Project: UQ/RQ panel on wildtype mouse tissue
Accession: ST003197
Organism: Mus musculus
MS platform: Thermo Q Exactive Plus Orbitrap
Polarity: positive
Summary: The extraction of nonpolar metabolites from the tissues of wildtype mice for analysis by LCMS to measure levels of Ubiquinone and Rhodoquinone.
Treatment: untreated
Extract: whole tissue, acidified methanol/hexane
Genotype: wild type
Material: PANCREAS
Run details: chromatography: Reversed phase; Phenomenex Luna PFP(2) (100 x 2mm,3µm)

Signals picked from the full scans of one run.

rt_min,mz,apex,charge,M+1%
3.97,839.545,2.0e4,-,-
3.97,891.585,1.5e4,-,-
3.98,765.521,4.4e4,-,-
3.98,844.660,4.1e4,-,-
3.98,830.534,2.8e4,-,-
3.98,786.897,2.6e4,-,-
3.98,878.574,2.2e4,-,-
3.98,866.652,2.2e4,-,-
3.98,892.674,2.0e4,-,-
3.98,621.483,2.0e4,-,-
3.99,820.595,3.6e4,-,-
3.99,824.615,3.4e4,-,-
3.99,654.552,1.9e4,-,-
3.99,825.600,1.8e4,-,-
4.00,798.605,4.9e4,-,-
4.00,802.682,3.1e4,-,-
4.00,758.280,2.8e4,-,-
4.00,831.676,1.7e4,-,-
4.00,737.579,1.5e4,-,-
4.01,800.636,4.7e4,-,-
4.01,727.543,2.5e4,-,-
4.01,611.539,2.3e4,-,-
4.01,690.502,1.7e4,-,-
4.01,744.277,1.7e4,-,-
4.02,749.514,3.2e4,-,-
4.02,846.608,2.9e4,-,-
4.02,823.604,2.3e4,-,-
4.02,758.343,1.9e4,-,-
4.02,862.633,1.9e4,-,-
4.02,624.505,1.9e4,-,-
4.02,845.666,1.8e4,-,-
4.02,856.682,1.7e4,-,-
4.03,844.691,4.3e4,-,-
4.03,902.755,3.4e4,-,-
4.03,954.789,2.8e4,1,57
4.03,900.745,2.5e4,1,51
4.03,830.671,2.2e4,-,-
4.03,864.645,1.8e4,-,-
4.03,886.758,1.6e4,-,-
4.04,694.495,1.8e4,-,-
4.04,852.423,1.5e4,-,-
4.05,854.587,2.0e4,-,-
4.05,799.582,1.7e4,-,-
4.06,721.488,3.8e4,-,-
4.06,938.462,1.6e4,-,-
4.07,621.433,3.0e4,-,-
4.07,866.677,2.3e4,-,-
4.07,952.579,1.6e4,-,-
4.08,647.510,2.4e4,-,-
4.08,697.497,2.4e4,-,-
4.08,867.658,2.0e4,-,-
4.08,826.616,1.7e4,-,-
4.08,604.393,1.6e4,-,-
4.09,600.471,4.8e4,-,-
4.09,814.531,3.5e4,-,-
4.09,846.619,2.4e4,-,-
4.10,606.464,3.2e4,-,-
4.10,675.501,2.9e4,-,-
4.10,660.491,2.9e4,-,-
4.10,908.538,2.2e4,-,-
4.10,879.508,1.6e4,-,-
4.11,696.496,3.7e4,-,-
4.11,699.520,1.5e4,-,-
4.12,635.467,4.9e4,-,-
4.12,658.507,4.9e4,-,-
4.12,616.465,3.8e4,-,-
4.12,676.424,1.6e4,-,-
4.12,691.525,1.5e4,-,-
4.12,618.429,1.5e4,-,-
4.13,614.486,4.8e4,-,-
4.13,665.461,3.8e4,-,-
4.13,878.498,3.4e4,-,-
4.13,621.446,3.4e4,-,-
4.13,907.539,2.4e4,-,-
4.13,645.504,2.2e4,-,-
4.13,638.657,1.7e4,1,41
4.13,630.461,1.6e4,-,-
4.14,774.584,3.6e4,-,-
4.14,605.405,1.5e4,-,-
4.15,710.590,2.9e4,-,-
4.15,918.705,2.1e4,-,-
4.16,679.479,2.9e4,-,-
4.16,836.584,2.1e4,-,-
4.16,823.623,1.9e4,-,-
4.16,876.675,1.7e4,-,-
4.17,832.635,3.0e4,-,-
4.17,670.516,3.0e4,-,-
4.17,649.497,2.8e4,-,-
4.17,629.506,2.3e4,-,-
4.17,885.700,1.9e4,-,-
4.17,837.615,1.7e4,-,-
4.18,694.027,3.2e4,-,-
4.18,687.553,3.0e4,-,-
4.18,967.660,1.6e4,-,-
4.18,874.647,1.5e4,-,-
4.19,766.525,4.9e4,-,-
4.19,736.550,4.6e4,-,-
4.19,751.569,4.0e4,2,78
4.19,723.047,3.0e4,-,-
4.19,629.516,2.5e4,-,-
4.19,701.564,2.5e4,-,-
4.19,810.103,2.3e4,-,-
4.20,635.486,4.2e4,2,59
4.20,606.472,3.8e4,1,36
4.20,626.485,2.6e4,-,-
4.20,775.575,2.4e4,-,-
4.20,830.624,2.3e4,-,-
4.20,747.524,2.3e4,-,-
4.20,802.604,2.3e4,-,-
4.20,659.520,2.1e4,-,-
4.20,666.562,2.1e4,-,-
4.20,723.499,2.1e4,-,-
4.20,897.751,1.8e4,-,-
4.20,841.677,1.8e4,-,-
4.20,876.653,1.6e4,-,-
4.20,757.468,1.6e4,-,-
4.21,774.432,3.4e4,-,-
4.21,818.476,3.0e4,-,-
4.21,823.104,3.0e4,2,98
4.21,731.556,2.5e4,-,-
4.21,781.089,2.4e4,-,-
4.21,923.627,1.8e4,-,-
4.21,912.719,1.8e4,-,-
4.21,845.635,1.8e4,-,-
4.21,801.610,1.7e4,-,-
4.22,880.638,3.7e4,-,-
4.22,665.007,3.2e4,-,-
4.22,705.501,2.2e4,-,-
4.22,839.125,1.9e4,-,-
4.22,631.472,1.7e4,-,-
4.22,630.497,1.5e4,-,-
4.23,693.542,4.2e4,-,-
4.23,851.622,3.8e4,-,-
4.23,621.436,3.3e4,-,-
4.23,669.419,3.1e4,-,-
4.23,750.545,2.8e4,-,-
4.23,610.508,2.8e4,1,38
4.23,835.573,2.8e4,-,-
4.23,663.013,2.8e4,-,-
4.23,617.464,2.5e4,-,-
4.23,645.513,2.5e4,-,-
4.23,824.649,2.5e4,-,-
4.23,867.682,2.4e4,-,-
4.23,698.527,2.3e4,-,-
4.23,882.669,2.2e4,-,-
4.23,926.681,2.1e4,1,69
4.23,956.741,2.1e4,-,-
4.23,925.666,2.1e4,-,-
4.23,718.540,2.1e4,-,-
4.23,839.642,1.8e4,-,-
4.23,913.709,1.8e4,-,-
4.23,831.623,1.7e4,-,-
4.23,936.592,1.6e4,-,-
4.23,929.657,1.5e4,-,-
4.23,904.686,1.5e4,-,-
4.24,688.527,4.1e4,-,-
4.24,730.550,3.1e4,-,-
4.24,717.560,2.7e4,-,-
4.24,819.604,1.8e4,-,-
4.24,844.617,1.8e4,-,-
4.24,726.601,1.7e4,-,-
4.24,928.692,1.6e4,-,-
4.24,708.029,1.5e4,-,-
4.25,656.517,4.7e4,-,-
4.25,794.087,4.2e4,-,-
4.25,675.520,4.0e4,-,-
4.25,840.662,3.6e4,-,-
4.25,772.620,3.6e4,-,-
4.25,730.407,3.6e4,-,-
4.25,766.536,3.6e4,-,-
4.25,640.544,3.4e4,-,-
4.25,733.558,2.6e4,-,-
4.25,881.640,2.5e4,-,-
4.25,679.468,2.3e4,-,-
4.25,757.593,2.2e4,-,-
4.25,743.571,2.2e4,-,-
4.25,866.674,2.1e4,-,-
4.25,829.605,1.8e4,-,-
4.25,924.650,1.8e4,-,-
4.25,738.621,1.7e4,-,-
4.25,713.553,1.7e4,-,-
4.25,647.442,1.6e4,-,-
4.25,655.495,1.5e4,-,-
4.26,822.608,4.4e4,-,-
4.26,879.285,3.8e4,1,49
4.26,809.614,3.4e4,-,-
4.26,732.548,3.4e4,-,-
4.26,838.643,3.2e4,-,-
4.26,881.651,2.7e4,-,-
4.26,852.124,2.3e4,2,106
4.26,696.610,2.1e4,-,-
4.26,843.609,2.0e4,-,-
4.26,618.487,1.7e4,-,-
4.26,860.670,1.6e4,-,-
4.27,884.684,2.7e4,-,-
4.28,657.513,3.8e4,-,-
4.28,752.535,3.6e4,-,-
4.28,659.523,3.1e4,-,-
4.28,885.688,2.8e4,-,-
4.28,731.407,2.4e4,-,-
4.28,714.548,2.2e4,-,-
4.28,685.535,2.0e4,-,-
4.28,887.664,1.8e4,-,-
4.29,601.477,3.4e4,-,-
4.29,811.605,2.8e4,-,-
4.29,796.656,2.5e4,-,-
4.29,799.607,1.9e4,-,-
4.29,842.653,1.6e4,-,-
4.29,750.539,1.5e4,-,-
4.30,722.496,3.8e4,-,-
4.30,893.713,3.5e4,-,-
4.30,869.705,2.8e4,-,-
4.30,615.484,2.6e4,-,-
4.30,622.543,2.3e4,-,-
4.30,624.564,2.3e4,-,-
4.30,630.504,2.2e4,-,-
4.30,680.584,2.1e4,1,56
4.30,972.736,2.1e4,-,-
4.30,879.600,1.9e4,-,-
4.30,695.595,1.8e4,-,-
4.30,931.686,1.5e4,-,-
4.31,774.448,4.6e4,-,-
4.31,779.622,4.1e4,-,-
4.31,909.694,3.9e4,1,80
4.31,868.690,3.2e4,-,-
4.31,913.714,2.7e4,-,-
4.31,632.639,2.6e4,-,-
4.31,814.647,2.4e4,-,-
4.31,611.355,2.4e4,1,26
4.31,687.388,2.4e4,-,-
4.31,917.708,2.3e4,-,-
4.31,713.431,2.2e4,-,-
4.31,829.620,2.2e4,-,-
4.31,863.622,2.2e4,-,-
4.31,801.610,2.1e4,-,-
4.31,817.594,2.0e4,-,-
4.31,879.587,1.9e4,-,-
4.31,650.558,1.8e4,-,-
4.31,984.759,1.7e4,-,-
4.31,639.571,1.7e4,-,-
4.31,951.666,1.7e4,-,-
4.32,946.723,1.9e4,1,57
4.32,941.721,1.7e4,-,-
4.32,628.604,1.6e4,-,-
4.33,721.054,3.7e4,-,-
4.33,742.575,2.8e4,-,-
4.33,624.560,2.0e4,-,-
4.33,649.530,1.7e4,-,-
4.33,740.511,1.6e4,-,-
4.34,836.633,4.7e4,-,-
4.34,695.441,3.2e4,-,-
4.34,750.075,3.0e4,-,-
4.34,846.631,1.9e4,-,-
4.34,635.451,1.9e4,-,-
4.34,815.656,1.9e4,-,-
4.36,779.096,2.8e4,-,-
4.36,701.416,2.6e4,-,-
4.36,796.540,1.9e4,-,-
4.36,846.617,1.7e4,-,-
4.36,804.625,1.7e4,-,-
4.36,727.579,1.5e4,-,-
4.37,604.446,4.5e4,-,-
4.37,752.512,4.1e4,-,-
4.37,894.708,3.4e4,-,-
4.37,824.665,2.8e4,-,-
4.37,615.587,2.3e4,1,50
4.37,837.138,2.1e4,-,-
4.37,892.696,2.0e4,-,-
4.37,725.519,2.0e4,-,-
4.38,680.593,2.5e4,-,-
4.38,660.497,2.1e4,-,-
4.39,638.571,4.3e4,-,-
4.39,732.553,3.7e4,-,-
4.39,684.539,3.3e4,-,-
4.39,775.565,2.4e4,-,-
4.39,699.557,2.3e4,-,-
4.39,882.712,2.2e4,-,-
4.39,724.639,2.2e4,-,-
4.39,940.738,2.0e4,-,-
4.39,713.568,1.9e4,-,-
4.39,618.478,1.7e4,-,-
4.40,701.563,2.1e4,-,-
4.40,936.726,2.0e4,-,-
4.41,815.637,2.9e4,-,-
4.41,869.716,2.6e4,-,-
4.41,920.718,2.5e4,-,-
4.41,652.572,2.4e4,-,-
4.41,926.742,2.0e4,-,-
4.41,661.494,1.8e4,-,-
4.41,797.661,1.6e4,-,-
4.41,945.713,1.5e4,-,-
4.41,676.529,1.5e4,2,69
4.42,922.706,3.6e4,-,-
4.42,694.605,3.5e4,-,-
4.42,696.615,3.2e4,-,-
4.42,894.175,3.1e4,-,-
4.42,703.580,2.9e4,-,-
4.42,631.413,2.8e4,-,-
4.42,850.704,2.7e4,1,59
4.42,641.452,2.5e4,-,-
4.42,636.561,2.5e4,-,-
4.42,630.406,2.5e4,-,-
4.42,796.673,2.3e4,-,-
4.42,918.711,2.1e4,-,-
4.42,898.753,2.0e4,-,-
4.42,640.439,1.9e4,-,-
4.42,627.413,1.8e4,-,-
4.42,679.587,1.8e4,-,-
4.42,737.653,1.7e4,-,-
4.42,621.541,1.6e4,-,-
4.42,803.613,1.6e4,-,-
4.43,822.663,2.9e4,-,-
4.43,908.741,2.3e4,-,-
4.43,642.530,2.0e4,-,-
4.43,923.197,2.0e4,-,-
4.43,639.578,1.9e4,-,-
4.43,957.722,1.9e4,-,-
4.43,654.526,1.8e4,-,-
4.43,698.544,1.7e4,2,59
4.43,718.541,1.7e4,-,-
4.44,678.596,3.3e4,-,-
4.44,818.473,2.4e4,-,-
4.44,731.412,2.3e4,-,-
4.44,935.725,2.1e4,-,-
4.44,951.695,1.6e4,-,-
4.44,699.408,1.6e4,-,-
4.44,601.458,1.6e4,-,-
4.45,717.539,2.1e4,-,-
4.45,871.701,1.8e4,-,-
4.45,887.681,1.7e4,-,-
4.45,694.465,1.7e4,-,-
4.45,695.624,1.7e4,-,-
4.45,846.603,1.6e4,-,-
4.46,687.572,2.3e4,-,-
4.46,839.674,2.0e4,-,-
4.46,971.771,1.7e4,-,-
4.47,664.583,2.4e4,1,53
4.47,939.747,2.0e4,-,-
4.47,886.702,2.0e4,-,-
4.47,657.538,2.0e4,-,-
4.47,631.626,1.7e4,-,-
4.48,694.626,3.6e4,-,-
4.48,608.569,3.6e4,-,-
4.48,864.722,3.4e4,-,-
4.48,838.711,3.0e4,-,-
4.48,795.697,2.3e4,-,-
4.48,937.737,2.2e4,-,-
4.48,656.526,1.7e4,-,-
4.49,668.610,2.5e4,-,-
4.49,796.681,2.4e4,-,-
4.49,671.559,1.8e4,-,-
4.50,750.653,4.6e4,-,-
4.50,631.547,3.2e4,-,-
4.50,752.659,2.9e4,1,51
4.50,879.585,2.3e4,-,-
4.50,940.742,2.0e4,-,-
4.50,795.682,1.9e4,-,-
4.51,861.623,3.5e4,-,-
4.51,825.674,3.2e4,-,-
4.51,732.539,3.1e4,-,-
4.51,682.622,2.9e4,-,-
4.51,980.786,2.4e4,-,-
4.51,966.776,2.0e4,-,-
4.51,981.776,1.8e4,-,-
4.52,629.548,4.6e4,-,-
4.52,852.717,4.4e4,-,-
4.52,821.567,4.2e4,-,-
4.52,776.545,4.2e4,-,-
4.52,927.720,3.6e4,-,-
4.52,727.595,3.5e4,-,-
4.52,675.593,3.5e4,-,-
4.52,666.625,2.8e4,-,-
4.52,945.727,2.8e4,-,-
4.52,795.547,2.6e4,-,-
4.52,620.538,2.5e4,-,-
4.52,748.536,2.4e4,-,-
4.52,615.500,1.9e4,-,-
4.52,993.677,1.6e4,-,-
4.53,841.664,4.9e4,-,-
4.53,885.685,4.9e4,-,-
4.53,891.683,4.9e4,-,-
4.53,856.654,4.7e4,-,-
4.53,755.592,4.6e4,-,-
4.53,873.761,4.5e4,-,-
4.53,628.503,4.4e4,-,-
4.53,853.735,4.3e4,-,-
4.53,879.754,4.3e4,1,78
4.53,743.620,4.2e4,-,-
4.53,671.571,3.8e4,-,-
4.53,717.542,3.8e4,-,-
4.53,884.685,3.7e4,-,-
4.53,901.792,3.5e4,-,-
4.53,975.754,3.2e4,-,-
4.53,818.453,3.2e4,-,-
4.53,839.647,3.0e4,-,-
4.53,970.755,3.0e4,-,-
4.53,818.624,2.8e4,-,-
4.53,973.741,2.8e4,-,-
4.53,930.721,2.8e4,-,-
4.53,903.809,2.5e4,-,-
